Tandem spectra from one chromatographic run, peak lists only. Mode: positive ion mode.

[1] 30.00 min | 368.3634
106.079;2.3%  111.052;2.2%  137.006;2.8%  151.152;2.5%  152.078;2.1%  185.232;2.0%  207.156;2.7%  252.027;3.1%  256.218;5.4%  277.308;2.2%  282.317;7.2%  287.047;3.6%  294.019;3.3%  295.200;3.8%  307.164;2.0%  308.159;3.3%  309.180;2.4%  310.286;4.9%  319.360;14.2%  322.208;3.6%  323.396;3.8%  324.352;12.5%  326.251;2.5%  332.288;2.8%  336.415;2.9%  340.325;100.0%  350.288;45.4%  351.312;12.0%

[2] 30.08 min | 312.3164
97.062;2.6%  111.050;3.0%  128.067;2.1%  135.027;2.3%  136.068;2.0%  149.061;2.3%  150.082;3.0%  164.103;3.0%  171.137;2.2%  180.221;2.1%  184.219;2.1%  192.223;2.3%  199.154;3.2%  213.175;3.6%  227.185;3.5%  241.206;3.5%  255.267;3.7%  275.267;4.2%  276.289;59.5%  277.279;22.9%  294.308;100.0%  295.267;43.3%

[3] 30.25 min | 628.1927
127.143;6.0%  133.085;8.5%  189.203;4.9%  198.947;4.4%  249.830;5.1%  262.915;6.1%  299.051;5.2%  341.305;6.3%  350.870;20.4%  353.045;13.3%  366.891;6.2%  368.880;18.0%  374.854;10.7%  450.980;14.4%  451.984;19.7%  452.975;100.0%  463.529;5.6%  542.885;10.0%  607.904;5.8%

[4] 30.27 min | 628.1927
207.066;7.0%  222.986;32.5%  225.075;2.8%  241.108;2.5%  296.681;3.5%  305.159;3.1%  341.376;23.1%  342.395;5.1%  355.122;31.6%  371.098;100.0%  372.155;2.6%  392.232;2.8%  415.284;2.7%  439.527;6.1%  445.119;38.8%  453.074;9.0%  484.385;3.0%  541.285;4.0%  542.731;7.5%  543.410;6.0%  567.487;12.8%  568.635;7.1%  569.635;5.8%  570.625;3.5%  593.116;37.1%  609.575;11.5%  610.695;18.5%  611.518;18.3%

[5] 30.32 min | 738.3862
229.237;3.0%  329.328;5.9%  330.255;5.7%  332.316;9.8%  429.232;4.4%  454.279;3.4%  532.291;5.0%  548.348;89.6%  608.425;4.1%  638.518;3.3%  639.586;3.0%  640.785;4.9%  653.243;11.6%  654.391;5.8%  656.812;6.3%  658.784;3.8%  674.380;8.4%  678.568;7.2%  680.209;14.5%  681.221;4.1%  694.496;8.9%  695.411;100.0%  696.218;9.0%  706.937;3.6%  720.108;10.6%  720.720;15.2%  721.647;8.7%  729.574;6.8%

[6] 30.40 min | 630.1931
223.038;28.0%  226.972;13.7%  321.198;24.1%  347.348;21.9%  355.121;13.8%  357.159;35.6%  371.078;38.1%  372.183;12.5%  373.132;92.2%  431.281;13.1%  447.100;21.7%  512.342;12.8%  516.799;11.3%  517.513;20.5%  541.444;12.7%  545.211;15.0%  556.398;14.5%  569.398;31.8%  570.523;39.5%  571.465;15.0%  572.413;18.6%  586.634;25.6%  588.816;17.2%  594.562;14.3%  595.276;53.3%  611.508;58.7%  612.580;100.0%  613.466;35.4%

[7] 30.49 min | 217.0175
105.055;3.6%  110.958;4.7%  114.107;9.9%  115.034;10.0%  119.039;3.8%  123.121;2.5%  130.062;2.8%  146.977;16.3%  155.049;23.1%  157.133;100.0%  158.045;14.5%  159.118;6.8%  173.123;47.5%  174.139;2.7%  175.086;38.3%  176.034;11.7%  177.169;5.1%  187.211;3.2%  196.036;5.6%  198.230;6.1%  199.119;47.2%  200.186;16.1%

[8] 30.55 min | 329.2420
99.003;6.6%  125.150;6.9%  126.109;6.4%  135.079;5.8%  171.097;7.3%  174.979;21.3%  181.076;12.7%  183.092;9.0%  196.998;10.2%  203.209;11.9%  209.087;14.1%  247.115;10.0%  250.997;51.3%  252.970;100.0%  255.196;35.1%  259.295;6.9%  267.275;6.5%  269.212;19.2%  273.227;11.8%  283.263;10.9%  287.092;18.5%  293.268;5.7%  296.148;5.7%  298.341;61.7%  299.360;23.5%  301.329;7.9%  311.250;85.2%  312.359;17.1%

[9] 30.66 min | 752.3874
392.245;2.0%  477.272;5.3%  530.312;51.6%  546.367;4.2%  548.254;3.9%  562.272;100.0%  563.272;26.1%  693.531;5.4%  694.469;7.6%  695.378;6.3%  709.512;7.6%  734.564;3.8%  737.416;2.6%

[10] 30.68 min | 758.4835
184.006;100.0%  184.867;4.1%  227.232;5.0%  255.293;3.3%  281.040;14.7%  341.273;2.5%  355.117;4.0%  407.489;5.3%  449.340;2.5%  457.288;3.0%  474.283;7.5%  503.239;9.1%  518.362;3.1%  535.529;2.5%  575.579;4.9%  673.441;2.6%  696.712;2.7%  698.616;13.4%  699.523;24.8%  700.636;6.0%  714.670;2.6%  715.744;3.2%  719.696;2.7%  722.672;6.7%  723.679;8.1%  739.770;9.3%  740.655;37.0%  741.657;8.7%

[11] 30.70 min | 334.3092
98.936;10.5%  103.070;10.7%  123.087;19.6%  149.144;28.4%  165.102;13.1%  166.022;23.9%  177.114;13.5%  178.183;10.2%  182.094;13.6%  187.116;15.2%  189.099;13.7%  193.121;12.5%  203.175;25.6%  215.097;19.5%  218.058;10.4%  224.214;17.2%  234.188;17.3%  238.274;10.8%  241.016;10.9%  270.170;18.1%  274.271;25.0%  278.118;24.2%  280.170;15.8%  298.304;32.2%  299.303;100.0%  306.286;38.5%  315.660;27.8%  318.371;16.8%

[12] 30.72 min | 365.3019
95.096;3.8%  109.101;10.0%  121.141;3.7%  123.149;6.1%  137.134;4.8%  151.069;5.1%  175.111;3.7%  203.110;2.8%  209.097;5.6%  251.181;3.0%  262.317;6.4%  263.276;5.9%  265.222;3.7%  277.309;11.9%  279.327;3.0%  291.287;3.8%  293.312;4.3%  294.363;3.7%  295.335;3.0%  302.314;3.8%  303.302;10.8%  305.213;21.8%  307.287;13.3%  324.261;4.6%  333.389;6.3%  337.380;3.2%  347.295;100.0%  348.370;15.6%

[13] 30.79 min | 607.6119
293.308;3.3%  298.258;100.0%  310.259;51.7%  323.183;87.2%  341.180;5.8%  413.340;2.6%  547.267;2.9%  549.378;4.5%  551.398;5.1%  589.482;14.7%  590.490;5.6%

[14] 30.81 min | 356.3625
217.054;3.0%  225.111;2.7%  256.205;3.1%  261.189;3.0%  265.276;4.4%  267.079;17.5%  267.994;41.9%  268.939;16.5%  269.960;2.7%  282.118;5.0%  285.229;8.7%  286.088;11.1%  287.051;3.6%  296.332;11.3%  298.346;3.7%  309.256;3.1%  312.283;2.4%  314.344;3.3%  315.189;2.7%  320.334;8.9%  321.272;3.8%  338.365;100.0%  339.340;20.5%  340.141;6.4%  341.180;2.3%

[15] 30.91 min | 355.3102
103.075;1.0%  267.000;2.4%  285.010;5.7%  355.311;100.0%

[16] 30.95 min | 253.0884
59.081;34.5%  97.056;6.0%  109.043;3.8%  111.098;3.4%  115.135;3.1%  122.881;3.8%  138.103;9.0%  151.131;7.6%  153.201;4.5%  155.189;3.0%  165.101;3.5%  168.958;13.3%  171.203;3.0%  175.158;4.2%  177.101;4.5%  183.064;4.3%  189.180;5.8%  193.087;30.1%  194.128;4.9%  195.013;100.0%  196.040;7.4%  197.145;5.4%  207.181;3.8%  209.135;3.8%  211.007;46.2%  217.226;17.5%  235.227;88.2%  236.180;16.9%

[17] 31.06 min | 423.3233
113.067;3.1%  127.003;3.1%  155.011;10.9%  209.074;2.7%  249.307;2.9%  251.168;4.2%  267.283;3.1%  279.219;5.0%  291.222;3.4%  293.281;3.2%  297.271;4.8%  319.285;14.8%  323.278;4.3%  335.304;6.2%  341.312;5.9%  349.424;5.3%  351.331;3.0%  361.428;12.7%  363.394;23.2%  365.235;6.5%  377.301;3.3%  382.204;74.2%  387.087;10.4%  391.432;5.0%  404.482;20.9%  405.398;100.0%  406.403;33.0%  414.932;4.9%

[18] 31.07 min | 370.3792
106.086;8.9%  116.968;14.8%  118.983;2.5%  159.015;2.8%  161.032;2.4%  195.036;100.0%  252.955;2.9%  268.951;5.6%  282.317;3.6%  298.243;2.2%  309.277;2.2%  310.311;3.3%  310.997;5.4%  316.256;2.2%  322.347;5.7%  324.326;73.1%  325.330;16.5%  328.082;2.4%  329.008;6.5%  340.358;67.1%  352.357;6.1%  353.044;5.1%

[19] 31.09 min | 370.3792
106.133;3.3%  194.949;27.7%  227.140;4.6%  243.234;2.8%  253.082;3.1%  269.028;4.1%  282.294;4.9%  287.005;3.3%  294.900;10.3%  297.349;3.9%  298.305;8.5%  301.320;3.1%  309.360;4.0%  310.337;17.2%  311.121;7.0%  314.259;3.8%  322.367;7.7%  324.282;100.0%  325.405;25.6%  326.306;4.3%  327.971;6.2%  328.981;65.9%  334.395;5.5%  340.349;78.7%  352.285;72.1%  353.220;40.0%  355.171;4.1%  362.086;5.1%

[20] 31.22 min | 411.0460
104.992;7.9%  217.018;100.0%  329.243;68.6%  349.174;2.4%

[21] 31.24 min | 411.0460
216.949;100.0%  217.834;2.2%  329.246;76.3%  350.229;4.0%  351.252;7.6%  369.304;2.3%  392.405;10.7%  393.347;16.0%  394.217;2.2%

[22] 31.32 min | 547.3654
164.946;6.0%  229.787;4.1%  241.115;6.9%  262.983;5.1%  297.081;4.9%  387.325;4.9%  396.437;4.1%  429.035;5.3%  433.217;4.5%  434.797;5.1%  435.411;9.8%  453.726;4.9%  471.419;6.9%  486.517;9.2%  487.407;30.9%  488.782;4.7%  489.474;17.9%  503.431;7.0%  504.445;5.9%  505.458;4.7%  511.322;10.1%  512.412;5.8%  515.471;5.4%  517.615;4.3%  519.587;4.6%  528.741;20.2%  529.535;100.0%  530.553;34.6%

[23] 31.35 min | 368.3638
106.105;3.1%  256.239;2.4%  294.309;4.1%  297.326;21.1%  307.300;2.6%  308.281;2.1%  309.251;3.9%  310.280;2.2%  315.255;8.5%  323.369;2.4%  324.391;12.6%  327.094;8.1%  340.388;28.0%  350.417;100.0%  351.251;16.8%

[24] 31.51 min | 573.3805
164.995;11.4%  283.309;17.1%  363.421;9.9%  378.921;28.4%  423.440;9.5%  443.086;10.2%  452.518;14.8%  455.145;12.9%  473.188;9.3%  488.283;22.2%  489.184;17.8%  498.441;13.5%  499.873;16.1%  512.931;22.7%  513.813;11.1%  515.354;38.9%  527.548;13.9%  529.213;12.1%  531.874;12.4%  534.675;9.8%  538.482;29.2%  540.444;11.2%  541.499;11.2%  547.323;9.4%  554.469;25.4%  555.567;100.0%  556.443;38.1%  563.877;17.6%

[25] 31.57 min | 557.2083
183.063;24.2%  339.980;22.7%  357.354;7.9%  452.490;2.5%  480.412;2.2%  497.446;2.9%  513.008;3.1%  522.595;3.6%  538.410;11.6%  540.098;100.0%

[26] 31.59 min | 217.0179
111.030;8.1%  114.092;4.2%  115.120;2.0%  125.060;5.1%  127.075;2.8%  155.096;65.2%  155.945;2.6%  157.015;100.0%  157.972;9.8%  161.071;3.3%  173.136;53.8%  175.082;37.2%  176.064;20.6%  178.824;5.1%  199.139;64.8%  200.034;17.7%

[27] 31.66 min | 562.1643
104.107;12.5%  118.074;4.4%  128.954;15.5%  150.050;4.3%  189.037;3.9%  240.100;4.9%  249.826;3.6%  270.244;10.0%  274.218;4.4%  334.240;4.6%  361.285;100.0%  362.290;20.7%  460.259;4.7%  519.041;4.5%  562.169;27.6%

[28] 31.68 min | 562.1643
240.097;4.8%  270.314;5.5%  296.261;6.9%  361.308;100.0%  362.344;25.3%  386.707;4.5%  413.398;4.7%  445.512;7.2%  450.861;4.1%  465.455;4.2%  470.535;4.9%  473.536;3.6%  475.337;3.5%  476.513;3.7%  499.502;5.1%  501.548;16.6%  502.404;19.3%  504.526;8.1%  511.475;3.2%  516.372;19.7%  517.504;17.0%  526.720;3.2%  527.452;3.6%  531.781;4.6%  543.520;34.4%  544.507;40.6%  545.451;16.5%  551.124;6.4%

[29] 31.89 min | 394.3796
130.128;2.3%  135.050;2.8%  139.034;13.3%  245.261;2.5%  275.258;3.2%  282.282;3.0%  293.208;2.7%  331.336;3.4%  334.324;4.4%  335.289;2.5%  336.386;6.5%  341.311;2.2%  352.344;3.8%  358.392;3.3%  359.356;20.4%  362.308;4.5%  366.432;2.2%  376.382;76.1%  377.432;100.0%  378.230;4.4%

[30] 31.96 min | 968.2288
340.003;18.8%  566.216;2.5%  594.239;100.0%  612.261;45.0%  813.358;2.0%  849.035;2.0%  882.450;3.8%  883.320;2.5%  909.493;4.0%  949.742;3.6%  951.169;8.4%

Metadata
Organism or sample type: Homo sapiens
Acquired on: LTQ Orbitrap Velos
This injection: treatment: MERS-CoV delta35 mutant infection; material: Calu-3 2B4 cells; time: 24 hours; method: lipidomics, positive mode
Project: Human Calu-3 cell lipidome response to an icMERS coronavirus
